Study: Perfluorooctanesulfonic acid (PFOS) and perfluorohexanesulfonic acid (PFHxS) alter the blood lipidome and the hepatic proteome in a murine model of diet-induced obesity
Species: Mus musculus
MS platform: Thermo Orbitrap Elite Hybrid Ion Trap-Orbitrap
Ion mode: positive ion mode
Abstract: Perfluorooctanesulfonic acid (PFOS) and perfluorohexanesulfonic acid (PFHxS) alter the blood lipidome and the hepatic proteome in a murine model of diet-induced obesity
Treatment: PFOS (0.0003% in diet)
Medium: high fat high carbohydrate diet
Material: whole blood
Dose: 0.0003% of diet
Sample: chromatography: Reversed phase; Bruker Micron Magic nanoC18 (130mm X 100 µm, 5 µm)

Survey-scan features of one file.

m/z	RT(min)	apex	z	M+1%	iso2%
430.888	19.95	1.1e4	-	-	-
432.885	19.95	8.9e3	-	-	-
428.891	19.95	5.1e3	-	-	-
452.870	19.95	5.0e3	-	-	-
454.867	19.95	3.8e3	-	-	-
434.882	19.95	3.5e3	-	-	-
450.873	19.95	2.1e3	-	-	-
832.241	19.95	8.3e2	1	82	-
455.249	20.00	1.9e4	1	24	-
472.275	20.00	1.3e4	1	22	-
613.205	20.00	1.9e3	-	-	-
605.339	20.00	1.2e3	-	-	-
469.106	20.00	9.2e2	-	-	-
537.231	20.17	8.1e3	1	28	-
651.215	20.17	1.9e3	-	-	-
787.189	20.17	9.9e2	-	-	-
657.231	20.25	1.2e4	1	28	-
541.283	20.25	1.7e3	-	-	-
536.328	20.25	1.5e3	-	-	-
622.364	20.25	1.2e3	-	-	-
497.236	20.31	4.5e3	1	20	-
377.178	20.31	1.7e3	-	-	-
684.311	20.36	1.9e3	1	25	-
711.248	20.42	3.7e3	1	28	-
689.266	20.42	1.8e3	-	-	-
706.292	20.42	1.5e3	-	-	-
690.158	20.42	8.8e2	-	-	-
671.253	20.48	1.1e3	-	-	-
671.346	20.55	2.4e3	-	-	-
644.316	20.55	1.2e3	-	-	-
666.297	20.55	1.1e3	-	-	-
557.095	20.55	1.1e3	-	-	-
535.236	20.55	1.1e3	-	-	-
359.240	20.55	8.8e2	-	-	-
666.391	20.67	1.7e3	-	-	-
649.365	20.67	1.3e3	-	-	-
495.241	20.71	4.7e3	1	23	-
490.286	20.71	3.5e3	1	25	-
381.225	20.71	2.0e3	-	-	-
369.106	20.71	1.9e3	-	-	-
624.236	20.71	1.4e3	-	-	-
473.259	20.71	1.4e3	-	-	-
672.349	20.74	8.0e2	-	-	-
537.231	20.78	1.0e3	-	-	-
657.232	20.82	4.1e3	1	22	-
617.137	20.82	1.1e3	-	-	-
511.192	20.82	9.9e2	-	-	-
580.354	20.87	1.9e3	-	-	-
411.222	20.87	1.4e3	-	-	-
544.118	20.87	1.0e3	-	-	-
574.343	20.87	8.7e2	-	-	-
701.258	20.92	1.9e4	1	29	7
581.257	20.92	1.5e4	1	26	6
695.240	20.92	3.0e3	-	-	-
837.232	20.92	1.9e3	-	-	-
585.309	20.92	1.9e3	-	-	-
831.215	20.92	1.4e3	-	-	-
470.098	20.97	2.2e3	-	-	-
426.291	20.97	1.0e3	-	-	-
564.290	20.97	8.3e2	-	-	-
541.262	21.05	5.4e3	1	26	-
611.325	21.05	2.2e3	-	-	-
755.274	21.05	1.6e3	1	45	-
728.337	21.05	1.3e3	-	-	-
733.292	21.05	9.4e2	-	-	-
430.888	21.07	9.3e3	-	-	-
428.891	21.07	4.7e3	-	-	-
434.882	21.07	3.3e3	-	-	-
452.870	21.07	3.2e3	-	-	-
389.132	21.07	1.3e3	-	-	-
750.319	21.07	1.1e3	-	-	-
710.417	21.12	1.9e3	1	47	-
715.372	21.15	2.7e3	1	41	-
389.251	21.15	8.4e2	-	-	-
432.885	21.18	6.8e3	-	-	-
606.370	21.23	1.5e3	-	-	-
693.391	21.23	1.4e3	-	-	-
579.262	21.26	1.5e3	-	-	-
421.204	21.26	1.4e3	-	-	-
565.322	21.31	1.6e3	-	-	-
609.388	21.37	4.4e3	1	19	-
413.077	21.37	2.1e3	1	38	-
432.091	21.37	1.1e3	-	-	-
399.246	21.37	8.9e2	-	-	-
539.267	21.39	4.3e3	1	24	-
534.312	21.39	3.5e3	-	-	-
517.286	21.39	1.4e3	-	-	-
629.336	21.44	8.4e2	-	-	-
624.380	21.48	1.8e3	-	-	-
477.231	21.54	2.4e4	1	19	-
625.283	21.54	1.9e4	1	25	-
745.284	21.54	1.3e4	1	31	-
433.204	21.54	7.9e3	1	23	-
701.258	21.54	3.2e3	-	-	-
411.222	21.54	2.4e3	-	-	-
739.267	21.54	2.2e3	-	-	-
381.128	21.54	1.6e3	-	-	-
581.258	21.54	1.5e3	-	-	-
475.325	21.54	1.4e3	-	-	-
463.252	21.54	9.1e2	-	-	-
